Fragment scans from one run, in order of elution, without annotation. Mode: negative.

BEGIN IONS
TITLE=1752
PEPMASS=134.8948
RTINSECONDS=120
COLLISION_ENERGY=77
71.0001 3
99.9260 15
103.9799 4
134.8945 100
END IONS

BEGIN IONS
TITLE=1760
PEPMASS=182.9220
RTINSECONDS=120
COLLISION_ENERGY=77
74.0004 8
83.0252 100
94.9756 9
114.9207 18
138.9655 10
155.1599 8
182.9217 30
END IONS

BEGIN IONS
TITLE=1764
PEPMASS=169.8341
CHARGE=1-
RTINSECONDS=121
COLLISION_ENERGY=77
132.8680 30
134.8656 100
169.8344 18
END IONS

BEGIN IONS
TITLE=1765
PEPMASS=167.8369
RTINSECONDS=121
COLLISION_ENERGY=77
132.8681 100
167.8367 13
END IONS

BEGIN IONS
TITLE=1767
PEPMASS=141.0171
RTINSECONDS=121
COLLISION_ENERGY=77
59.0139 100
END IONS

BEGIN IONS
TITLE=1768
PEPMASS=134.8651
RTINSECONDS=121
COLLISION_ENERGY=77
91.0712 1
99.9258 2
134.8656 100
END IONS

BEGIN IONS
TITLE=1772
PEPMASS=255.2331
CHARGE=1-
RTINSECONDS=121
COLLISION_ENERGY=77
213.1193 1
255.2332 100
END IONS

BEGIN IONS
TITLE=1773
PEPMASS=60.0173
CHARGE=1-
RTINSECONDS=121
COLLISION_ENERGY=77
59.9856 1
60.0173 100
END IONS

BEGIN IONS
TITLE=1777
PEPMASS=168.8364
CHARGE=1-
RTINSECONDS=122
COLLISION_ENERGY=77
41.5127 24
59.1490 20
65.9658 25
168.8370 100
END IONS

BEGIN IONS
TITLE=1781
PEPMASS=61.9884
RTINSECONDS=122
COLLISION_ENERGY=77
45.9935 7
61.9885 100
END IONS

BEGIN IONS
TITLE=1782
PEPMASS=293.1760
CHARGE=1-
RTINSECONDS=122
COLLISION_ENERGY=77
71.0141 7
96.9603 5
148.0529 3
192.1159 8
193.1599 3
220.1470 50
221.1549 100
236.1056 60
274.8810 4
293.1781 4
END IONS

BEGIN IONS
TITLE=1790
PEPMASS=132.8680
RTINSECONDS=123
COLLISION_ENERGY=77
65.0146 1
132.8680 100
END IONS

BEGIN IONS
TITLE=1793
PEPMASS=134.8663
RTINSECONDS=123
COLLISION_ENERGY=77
99.9262 3
134.8656 100
END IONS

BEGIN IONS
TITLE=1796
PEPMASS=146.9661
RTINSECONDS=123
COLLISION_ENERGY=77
45.9936 6
46.9962 7
61.9885 100
105.0458 7
END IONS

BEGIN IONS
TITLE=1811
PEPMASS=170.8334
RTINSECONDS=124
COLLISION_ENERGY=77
40.9634 14
159.1944 15
170.8338 100
END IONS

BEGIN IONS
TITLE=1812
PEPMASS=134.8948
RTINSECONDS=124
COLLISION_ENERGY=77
99.9259 16
126.9802 4
134.8943 100
END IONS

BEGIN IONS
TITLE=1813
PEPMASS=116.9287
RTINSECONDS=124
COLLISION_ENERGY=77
56.7033 3
61.7539 3
74.2994 4
99.9260 41
116.9285 100
END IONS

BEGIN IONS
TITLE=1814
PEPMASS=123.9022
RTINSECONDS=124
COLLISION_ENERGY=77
41.0146 27
60.9510 6
82.0300 7
82.0412 9
123.9022 100
END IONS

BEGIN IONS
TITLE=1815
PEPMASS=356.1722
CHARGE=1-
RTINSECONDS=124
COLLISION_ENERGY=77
153.9926 93
162.1563 99
163.1024 100
291.0207 87
END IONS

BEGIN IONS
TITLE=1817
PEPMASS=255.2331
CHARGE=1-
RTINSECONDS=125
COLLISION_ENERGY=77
56.0711 1
255.2331 100
END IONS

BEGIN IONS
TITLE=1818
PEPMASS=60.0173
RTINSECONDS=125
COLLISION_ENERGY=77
60.0173 100
END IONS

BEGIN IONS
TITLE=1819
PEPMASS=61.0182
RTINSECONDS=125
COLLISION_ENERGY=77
61.0182 100
END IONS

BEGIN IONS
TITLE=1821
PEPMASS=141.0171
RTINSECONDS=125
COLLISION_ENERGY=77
59.0139 100
END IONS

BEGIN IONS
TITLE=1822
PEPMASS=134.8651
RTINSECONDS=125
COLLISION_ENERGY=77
58.0765 1
58.9339 1
68.9225 1
99.9259 3
110.1395 1
133.0527 1
134.8656 100
END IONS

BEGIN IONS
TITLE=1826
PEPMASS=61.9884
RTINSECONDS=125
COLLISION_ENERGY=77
45.9935 7
61.9885 100
END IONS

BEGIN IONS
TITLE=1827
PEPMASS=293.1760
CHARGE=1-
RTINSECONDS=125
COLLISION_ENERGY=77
71.0141 6
96.9603 4
149.0610 2
186.8708 2
192.1163 8
193.1610 3
218.0955 3
220.1470 56
220.1745 3
221.1548 100
236.0748 3
236.1055 62
274.8829 5
293.1791 4
END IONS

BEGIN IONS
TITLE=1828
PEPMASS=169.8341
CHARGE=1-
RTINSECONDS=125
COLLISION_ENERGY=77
132.8681 34
134.8656 100
169.8342 21
END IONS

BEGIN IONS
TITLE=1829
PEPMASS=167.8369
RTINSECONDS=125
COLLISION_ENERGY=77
132.8681 100
167.8365 13
END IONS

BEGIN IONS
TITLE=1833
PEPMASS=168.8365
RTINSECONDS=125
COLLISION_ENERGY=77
46.6301 21
74.1717 23
89.6302 22
93.1548 19
98.6281 25
158.7014 20
168.8371 100
END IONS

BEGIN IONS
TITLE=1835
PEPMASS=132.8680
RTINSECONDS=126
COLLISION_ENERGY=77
65.0146 1
132.8681 100
END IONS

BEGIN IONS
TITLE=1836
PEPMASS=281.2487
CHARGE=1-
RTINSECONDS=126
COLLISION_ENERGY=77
59.0373 3
281.2485 100
END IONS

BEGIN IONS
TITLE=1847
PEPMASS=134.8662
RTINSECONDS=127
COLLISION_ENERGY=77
99.9260 2
134.8656 100
END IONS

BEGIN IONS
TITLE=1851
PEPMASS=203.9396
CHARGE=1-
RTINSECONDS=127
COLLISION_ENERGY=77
53.5974 5
103.3636 6
106.0413 100
119.7132 6
143.3957 6
184.3206 6
203.9396 18
END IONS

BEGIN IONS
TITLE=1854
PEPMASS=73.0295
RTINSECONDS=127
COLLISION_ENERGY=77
73.0296 100
END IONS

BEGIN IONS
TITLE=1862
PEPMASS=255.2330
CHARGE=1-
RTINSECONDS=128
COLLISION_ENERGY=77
183.1397 1
255.2331 100
END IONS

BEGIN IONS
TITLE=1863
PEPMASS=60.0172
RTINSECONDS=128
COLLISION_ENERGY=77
60.0173 100
END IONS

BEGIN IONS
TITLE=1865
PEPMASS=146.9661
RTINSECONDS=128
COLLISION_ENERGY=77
57.9439 4
59.0889 4
61.9884 100
94.9206 4
94.9417 4
END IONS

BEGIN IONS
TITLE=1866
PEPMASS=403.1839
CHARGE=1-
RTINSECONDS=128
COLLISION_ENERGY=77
61.9884 100
94.0045 18
234.1016 18
340.1856 21
END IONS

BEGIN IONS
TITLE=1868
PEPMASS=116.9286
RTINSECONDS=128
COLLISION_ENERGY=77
40.0120 3
83.0400 4
90.0099 7
99.9259 37
116.9287 100
END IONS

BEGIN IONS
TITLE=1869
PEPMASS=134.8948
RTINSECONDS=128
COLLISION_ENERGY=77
92.0258 5
99.9259 15
107.1279 4
134.8944 100
END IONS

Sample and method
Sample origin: Escherichia coli
Acquired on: Thermo Orbitrap Exploris 240
This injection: strain: clinical isolate; dose: 4x MIC; time: 2 h; material: bacterial cell pellet
Study: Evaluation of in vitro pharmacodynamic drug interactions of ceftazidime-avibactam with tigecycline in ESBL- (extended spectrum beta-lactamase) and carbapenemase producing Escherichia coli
